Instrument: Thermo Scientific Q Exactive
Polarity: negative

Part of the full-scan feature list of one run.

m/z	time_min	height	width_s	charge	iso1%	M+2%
198.954	1.09	4.6e5	14	-	-	-
121.029	1.32	3.4e6	100	-	-	-
75.008	1.33	1.0e6	23	1	3	8
130.087	1.33	7.9e5	22	-	-	-
115.040	1.33	4.6e5	31	1	7	-
265.148	2.00	5.6e5	9	1	11	4
325.184	2.05	8.5e5	9	1	19	5
311.169	2.05	8.1e5	8	1	18	3
126.905	2.15	2.6e6	109	-	-	-
246.008	2.32	5.3e5	12	1	8	4
327.233	2.37	5.3e5	6	1	25	-
248.023	2.40	4.9e6	16	1	9	4
303.233	2.40	1.3e6	5	1	21	2
182.046	2.41	6.4e5	8	-	-	-
283.264	2.42	4.3e7	5	1	20	2
281.248	2.43	2.2e6	5	1	19	-
257.239	2.43	5.8e5	2	1	8	-
269.248	2.43	4.6e5	5	1	20	-
279.233	2.45	2.3e6	5	1	18	-
255.233	2.46	7.9e7	5	1	18	1
447.134	2.46	5.9e5	5	1	21	-
315.254	2.46	4.7e5	6	1	16	6
227.201	2.51	4.0e6	5	1	14	1
529.462	2.52	6.3e6	7	1	39	6
293.176	2.52	3.1e6	5	1	17	1
679.317	2.52	7.6e5	7	1	39	7
129.056	2.54	1.7e6	7	1	7	-
91.022	2.55	5.8e5	8	-	-	-
695.312	2.56	2.7e6	6	1	34	8
627.520	2.56	1.5e6	7	1	39	9
199.170	2.57	1.3e6	5	1	13	-
205.160	2.64	1.7e7	5	1	15	1
265.181	2.64	6.1e5	5	1	16	-
165.041	2.67	1.2e7	9	1	4	7
396.348	2.67	6.1e6	5	1	24	2
78.919	2.67	3.2e6	3	-	-	-
166.040	2.67	1.3e6	9	1	4	2
171.139	2.67	7.6e5	6	1	9	-
373.045	2.68	6.8e6	5	1	21	14
297.047	2.68	6.8e6	8	1	6	13
149.009	2.68	2.0e6	9	1	3	6
447.064	2.68	1.7e6	8	1	28	19
298.047	2.68	1.3e6	8	1	8	10
367.212	2.68	6.1e5	6	1	22	-
313.078	2.68	2.7e7	6	1	5	13
314.078	2.68	4.9e6	6	1	10	10
91.022	2.68	3.3e6	6	-	-	-
433.066	2.68	8.1e5	5	1	24	17
445.353	2.69	2.3e6	6	1	23	5
371.066	2.69	1.6e6	6	1	21	16
417.596	2.69	1.3e6	3	1	34	3
301.166	2.69	7.7e5	5	1	24	-
374.245	2.70	5.3e6	6	1	23	3
439.225	2.70	1.8e6	7	1	25	-
299.026	2.70	1.8e6	8	1	5	14
359.048	2.70	1.7e6	6	1	20	12
437.227	2.70	1.7e6	8	-	-	-
361.187	2.70	1.1e6	5	1	16	8
417.322	2.71	2.4e8	8	1	25	3
80.917	2.71	5.2e6	13	-	-	-
434.265	2.71	4.8e6	6	1	23	4
403.306	2.71	2.7e6	9	1	25	-
420.296	2.71	2.2e6	8	-	-	-
417.593	2.71	1.8e6	6	1	26	2
417.047	2.71	1.6e6	3	1	30	-
437.240	2.71	1.2e6	7	1	29	-
311.295	2.71	6.1e5	7	1	22	-
157.123	2.72	2.9e6	5	1	10	-
521.170	2.72	5.2e5	7	1	28	-
283.264	2.73	4.9e7	8	1	20	1
417.053	2.73	1.8e6	4	1	27	-
357.301	2.73	1.6e6	8	1	26	-
438.230	2.73	4.5e5	7	-	-	-
239.059	2.74	1.2e8	8	1	6	10
223.028	2.74	5.4e7	8	1	5	9
240.059	2.74	1.8e7	8	1	6	7
393.277	2.74	1.7e7	7	1	22	31
224.028	2.74	7.9e6	8	1	4	6
78.919	2.74	4.6e6	5	-	-	-
119.017	2.74	1.4e6	39	-	-	-
410.221	2.74	1.1e6	7	1	22	-
299.081	2.74	8.1e5	7	-	-	-
723.594	2.74	5.7e5	6	-	-	-
421.300	2.74	5.7e5	7	-	-	-
715.609	2.74	5.3e5	7	1	36	-
401.291	2.74	4.7e5	7	-	-	-
695.563	2.75	1.5e6	5	1	42	12
392.298	2.75	1.1e6	7	-	-	-
368.246	2.75	6.7e5	7	-	-	-
411.193	2.75	6.4e5	8	-	-	-
329.270	2.76	1.5e6	8	1	24	-
409.195	2.76	6.4e5	8	-	-	-
389.291	2.77	4.0e8	8	1	24	3
255.233	2.77	6.2e7	8	1	18	1
389.538	2.77	3.1e6	2	1	21	3
389.047	2.77	2.9e6	7	1	23	-
239.178	2.77	1.2e6	6	1	13	-
667.532	2.77	1.2e6	5	1	49	14
392.265	2.77	1.2e6	7	-	-	-
687.578	2.77	8.8e5	7	1	34	7
91.022	2.77	8.1e5	3	-	-	-
158.061	2.77	5.7e5	2	-	-	-
365.246	2.78	1.0e7	7	1	20	31
389.533	2.79	2.9e6	6	1	25	4
375.275	2.79	2.7e6	9	1	24	-
121.029	2.79	1.7e6	3	-	-	-
227.201	2.79	7.9e5	7	-	-	-
659.546	2.79	7.2e5	5	1	33	-
389.045	2.80	3.0e6	4	1	21	3
361.259	2.81	7.0e6	6	1	20	2
431.301	2.81	1.1e6	6	1	30	-
449.173	2.81	8.5e5	6	1	31	27
255.103	2.81	5.4e5	6	-	-	-
279.124	2.81	5.3e5	7	1	22	-
473.217	2.82	9.2e6	6	1	27	3
413.197	2.82	1.1e6	7	-	-	-
143.107	2.82	1.0e6	6	1	9	-
101.024	2.83	2.5e6	7	1	4	-
169.098	2.85	7.1e5	5	1	10	-
190.051	2.86	6.3e5	5	1	10	-
174.056	2.86	5.0e5	6	1	9	-
135.045	2.89	6.2e5	11	1	9	-
225.062	2.90	4.7e6	6	1	6	6
149.009	2.90	9.3e5	6	1	4	7
226.061	2.90	4.6e5	6	1	8	-
165.041	2.91	8.0e6	6	1	4	7
166.040	2.91	7.7e5	6	1	6	4
144.045	2.94	3.1e6	5	1	10	-
121.029	2.97	4.2e6	14	1	8	-
146.025	3.00	6.5e5	6	1	10	-
463.327	3.00	5.1e5	6	1	25	4
101.061	3.08	6.3e5	8	1	5	-
174.056	3.12	1.4e6	4	1	11	-
73.029	3.15	1.6e6	11	1	4	-
159.056	3.15	6.0e5	4	1	10	-
172.958	3.22	1.1e6	25	-	-	-
154.947	3.22	5.4e5	24	-	-	-
141.017	3.23	8.1e5	20	1	5	-
85.999	3.31	2.3e6	21	-	-	-
114.936	3.33	7.4e5	26	1	3	-
254.882	3.34	4.9e5	22	-	-	-
252.884	3.36	4.7e5	21	-	-	-
163.040	3.38	5.5e5	22	1	10	12
75.008	3.42	7.6e5	30	-	-	-
157.997	3.45	5.4e5	7	-	-	-
158.124	3.53	6.8e5	8	-	-	-
158.124	3.56	7.0e5	7	1	11	-
157.998	3.57	7.1e5	4	1	11	-
144.045	3.61	1.2e7	28	1	10	-
129.056	3.61	3.8e6	23	-	-	-
283.264	3.61	3.6e6	17	1	19	-
130.066	3.61	1.4e6	29	1	10	-
155.061	3.61	7.6e5	34	-	-	-
158.061	3.62	6.2e7	29	1	11	1
158.124	3.66	7.5e5	5	-	-	-
157.998	3.68	7.7e5	10	1	11	-
158.125	3.70	6.3e5	6	-	-	-
255.233	3.77	9.7e6	18	1	17	1
157.997	3.77	5.2e5	3	-	-	-
158.125	3.80	4.9e5	5	-	-	-
293.176	3.81	3.4e6	20	1	19	1
213.051	3.92	1.5e6	28	1	10	-
227.201	3.99	6.7e5	21	1	15	-
162.056	4.12	5.9e5	16	-	-	-
199.170	4.14	1.1e6	16	1	12	-
167.061	4.19	4.6e5	10	1	11	-
160.040	4.21	1.1e6	19	1	10	-
101.024	4.24	1.1e7	18	1	4	1
171.139	4.24	1.3e6	9	1	10	-
163.076	4.24	5.8e5	10	1	10	-
130.066	4.26	2.5e6	7	1	3	-
169.098	4.26	2.3e6	9	1	8	-
142.087	4.26	1.9e6	9	1	6	-
136.040	4.26	1.3e6	7	1	8	-
333.091	4.26	9.8e5	7	1	14	-
166.051	4.26	8.8e5	7	1	10	-
89.024	4.26	7.9e5	17	1	4	-
83.025	4.26	6.8e5	72	-	-	-
186.103	4.26	6.2e5	219	-	-	-
115.040	4.26	5.7e5	14	1	6	5
149.061	4.26	5.6e5	7	-	-	-
190.051	4.28	1.2e7	7	1	11	6
174.056	4.28	8.3e6	7	1	11	-
157.123	4.28	8.3e6	7	1	10	-
121.029	4.28	7.9e6	9	1	8	-
218.046	4.28	4.3e6	7	1	13	-
143.108	4.28	2.7e6	7	1	9	-
135.045	4.28	2.5e6	10	1	8	4
87.009	4.28	2.5e6	10	1	3	-
146.061	4.28	2.3e6	7	1	9	-
217.062	4.28	7.1e5	6	1	11	-
229.044	4.28	6.7e5	6	-	-	-
93.034	4.28	6.1e5	7	-	-	-
254.022	4.28	5.6e5	7	-	-	-
155.082	4.28	4.5e5	7	-	-	-
172.040	4.31	2.3e6	7	1	11	-
116.050	4.31	1.1e6	6	1	4	-
129.092	4.31	1.0e6	7	1	6	-
171.056	4.31	9.9e5	22	1	7	-
188.035	4.31	8.6e5	6	1	10	-
183.041	4.31	6.1e5	6	-	-	-
241.073	4.33	6.3e6	7	1	13	-
115.076	4.33	1.9e6	6	1	7	-
219.077	4.33	1.4e6	7	1	12	-
101.061	4.33	1.3e6	7	1	6	-
145.041	4.33	1.2e6	6	1	8	-
164.035	4.33	7.7e5	7	-	-	-
766.539	4.33	6.8e5	7	1	48	-
135.971	4.33	5.4e5	198	-	-	-
95.025	4.35	8.8e6	6	1	5	-
182.046	4.35	1.6e6	6	1	8	16
152.035	4.35	1.6e6	7	1	7	-
265.075	4.35	6.0e5	7	1	9	-
87.045	4.35	4.7e5	135	-	-	-
114.936	4.40	4.9e5	111	-	-	-
135.045	4.45	5.4e5	6	-	-	-
406.167	4.60	1.5e7	9	1	27	3
121.040	4.60	4.0e6	7	1	7	-
94.980	4.62	6.4e6	70	-	-	-
119.017	4.62	2.5e6	56	1	4	4
76.970	4.62	8.4e5	54	-	-	-
73.029	4.69	9.4e5	142	-	-	-
155.002	4.72	1.5e6	106	-	-	-
172.958	4.72	6.6e5	47	-	-	-
172.088	4.72	5.3e5	49	-	-	-
216.078	4.82	5.2e5	49	-	-	-
179.038	4.82	4.7e5	105	-	-	-
141.017	4.99	4.8e5	79	-	-	-
135.045	5.06	6.7e5	61	-	-	-
208.934	5.19	6.4e5	22	-	-	-
148.040	5.21	6.1e5	151	-	-	-
345.087	5.21	5.6e5	58	-	-	-
158.046	5.29	1.1e6	13	1	7	-
135.045	5.54	5.3e5	8	-	-	-
135.045	5.69	4.7e5	11	-	-	-
329.483	6.26	4.5e5	28	-	-	-
329.153	6.67	7.3e5	40	1	19	35
293.176	6.72	2.8e6	41	1	18	1
168.066	6.74	1.8e7	39	1	9	-
204.043	6.74	4.7e6	39	1	8	32
138.056	6.74	9.9e5	37	1	8	-
122.061	6.74	6.5e5	37	1	10	-
150.056	6.77	5.8e6	39	1	8	-
166.051	6.77	1.4e6	40	1	9	-
243.082	6.84	5.1e5	95	-	-	-
183.060	6.86	1.0e6	44	-	-	-
90.019	6.86	5.9e5	44	-	-	-
136.052	6.98	7.9e5	46	-	-	-
118.041	7.03	8.4e5	44	-	-	-
154.062	7.05	4.7e5	46	-	-	-
125.946	7.10	7.0e5	47	-	-	-
123.902	7.19	2.0e6	18	-	-	-
192.067	7.19	1.1e6	6	1	16	-
125.900	7.19	7.8e5	23	-	-	-
345.087	7.19	7.1e5	6	1	10	-
125.899	7.19	5.6e5	23	-	-	-
206.082	7.19	4.8e5	6	-	-	-
132.868	7.22	8.2e5	13	-	-	-
134.865	7.22	4.6e5	16	-	-	-
201.055	7.24	8.4e5	10	1	6	32
381.488	7.29	4.6e5	31	-	-	-
411.983	7.29	4.6e5	30	-	-	-
248.979	7.31	1.7e6	33	-	-	-
330.481	7.31	1.6e6	33	-	-	-
358.980	7.31	7.1e5	31	-	-	-
172.098	7.31	6.1e5	9	-	-	-
383.485	7.31	5.8e5	31	-	-	-
498.325	7.43	6.1e5	30	-	-	-
303.980	7.46	1.6e6	31	-	-	-
463.988	7.46	5.9e5	31	-	-	-
497.659	7.46	4.8e5	30	-	-	-
328.484	7.48	1.7e6	31	-	-	-
354.986	7.50	1.5e6	31	-	-	-
694.667	7.50	5.0e5	30	-	-	-
250.976	7.53	1.1e6	33	-	-	-
246.982	7.53	1.1e6	33	-	-	-
464.986	7.53	7.8e5	31	1	33	33
460.992	7.53	6.8e5	33	-	-	-
498.990	7.53	6.4e5	30	1	10	42
353.987	7.53	5.5e5	31	-	-	-
193.979	7.55	6.1e6	34	-	-	-
301.983	7.55	2.0e6	31	-	-	-
74.940	7.55	9.0e5	31	-	-	-
357.982	7.55	8.4e5	31	-	-	-
305.977	7.55	6.1e5	33	-	-	-
489.491	7.55	4.9e5	31	-	-	-
490.489	7.55	4.6e5	33	-	-	-
195.976	7.57	7.7e6	34	-	-	-
70.946	7.57	6.6e6	31	-	-	-
409.986	7.57	9.3e5	31	1	44	-
299.986	7.57	9.3e5	31	-	-	-
91.967	7.57	6.7e5	31	-	-	-
127.943	7.57	6.1e5	31	-	-	-
408.988	7.57	4.6e5	31	-	-	-
140.976	7.60	9.5e6	33	-	-	-
142.973	7.60	9.4e6	31	-	-	-
87.973	7.60	5.7e6	31	-	-	-
72.943	7.60	4.9e6	33	-	-	-
197.973	7.60	3.9e6	33	-	-	-
89.970	7.60	3.8e6	31	-	-	-
144.970	7.60	3.1e6	31	-	-	-
329.483	7.60	2.0e6	31	-	-	-
123.949	7.60	1.8e6	31	-	-	-
125.946	7.60	1.8e6	31	-	-	-
356.983	7.60	1.7e6	31	-	-	-
355.984	7.60	1.6e6	31	-	-	-
462.989	7.60	1.2e6	31	-	-	-
108.920	7.60	1.1e6	31	-	-	-
106.923	7.60	1.1e6	31	-	-	-
331.480	7.60	9.7e5	31	-	-	-
199.970	7.60	8.8e5	33	-	-	-
327.486	7.60	8.6e5	31	-	-	-
382.486	7.60	6.5e5	30	-	-	-
407.989	7.60	5.9e5	31	-	-	-
461.991	7.60	5.5e5	31	-	-	-
499.656	7.60	5.5e5	28	1	9	33
515.992	7.60	5.1e5	31	-	-	-
517.989	7.60	4.8e5	30	-	-	-
436.488	7.60	4.5e5	30	-	-	-
101.024	7.67	3.3e6	7	1	4	-
103.040	7.67	2.3e6	9	1	5	-
73.029	7.72	1.3e6	80	1	3	-
208.934	7.72	7.1e5	54	-	-	-
92.928	7.74	1.5e6	62	-	-	-
94.925	7.74	1.1e6	59	-	-	-
218.093	7.74	4.6e5	45	1	14	-
279.039	7.79	6.7e6	7	1	10	34
243.062	7.79	1.3e6	7	1	8	-
190.037	7.79	8.8e5	30	1	7	-
116.934	7.79	6.8e5	73	-	-	-
219.037	7.81	1.4e7	23	1	0	33
234.048	7.81	2.9e6	16	-	-	-
183.060	7.81	1.5e6	26	-	-	-
118.041	7.81	1.5e6	28	-	-	-
136.051	7.81	1.3e6	28	-	-	-
218.034	7.81	1.2e6	23	-	-	-
236.045	7.81	9.7e5	14	1	3	-
90.019	7.81	9.1e5	29	-	-	-
205.050	7.81	8.3e5	50	-	-	-
154.062	7.81	7.6e5	26	-	-	-
243.081	7.81	7.3e5	28	-	-	-
92.034	7.81	6.4e5	28	-	-	-
306.058	7.81	5.2e5	9	-	-	-
182.930	7.81	4.7e5	19	1	13	45
115.040	7.84	5.0e5	96	-	-	-
74.023	7.84	4.8e5	29	1	4	-
126.905	7.86	2.1e6	50	-	-	-
114.936	7.86	1.5e6	50	-	-	-
302.066	7.86	8.9e5	9	1	11	33
209.949	7.93	6.4e5	29	1	14	13
142.051	7.96	1.7e6	14	1	7	-
98.061	7.96	6.9e5	14	1	6	-
157.123	7.96	4.9e5	339	-	-	-
94.980	8.03	1.7e6	100	-	-	-
246.056	8.08	8.8e5	48	-	-	-
157.036	8.20	1.2e6	10	1	5	-
205.098	8.37	1.6e6	9	1	12	-
125.900	8.47	1.1e6	57	-	-	-
134.894	8.72	2.9e6	97	-	-	-
89.024	8.74	1.1e7	28	1	4	1
136.891	8.74	9.4e5	96	-	-	-
92.034	8.74	7.3e5	29	-	-	-
103.073	8.76	4.6e5	6	-	-	-
171.114	8.79	3.2e6	10	1	9	1
103.040	8.81	3.0e7	12	1	0	1
104.043	8.81	1.3e6	12	1	2	-
144.103	8.84	5.2e5	16	1	8	-
171.114	9.06	1.8e6	13	1	9	-
83.025	9.13	5.6e5	116	-	-	-
203.082	9.15	2.2e7	13	1	12	1
116.050	9.15	7.1e5	9	-	-	-
261.041	9.18	6.6e5	14	1	11	29
119.947	9.20	5.8e5	107	-	-	-
116.928	9.22	7.7e5	61	-	-	-
164.071	9.25	2.1e8	18	1	10	-
147.045	9.25	8.3e6	18	1	10	-
351.132	9.25	8.9e5	14	1	19	-
222.030	9.25	8.0e5	15	1	8	32
329.150	9.25	7.4e5	11	1	19	7
260.059	9.25	7.2e5	17	1	11	-
246.074	9.27	1.6e6	24	1	12	-
165.069	9.27	7.6e5	17	1	9	3
126.905	9.32	1.8e6	47	-	-	-
114.936	9.32	1.1e6	66	-	-	-
164.004	9.34	2.4e6	14	1	7	2
127.897	9.36	4.6e5	41	-	-	-
281.099	9.48	7.6e6	13	1	10	1
437.213	9.48	5.9e6	9	1	18	2
254.080	9.48	4.7e6	13	1	9	30
146.082	9.48	8.1e5	16	-	-	-
88.040	9.48	5.9e5	10	-	-	-
218.001	9.50	6.7e5	9	-	-	-
201.025	9.50	6.6e5	44	-	-	-
276.062	9.50	5.1e5	10	1	9	36
303.081	9.50	5.1e5	10	1	10	-
132.868	9.65	7.3e5	28	-	-	-
255.233	9.65	5.9e5	155	-	-	-
218.001	9.67	8.1e5	10	1	11	-
119.947	9.67	4.7e5	12	-	-	-
322.077	9.69	6.4e5	13	-	-	-
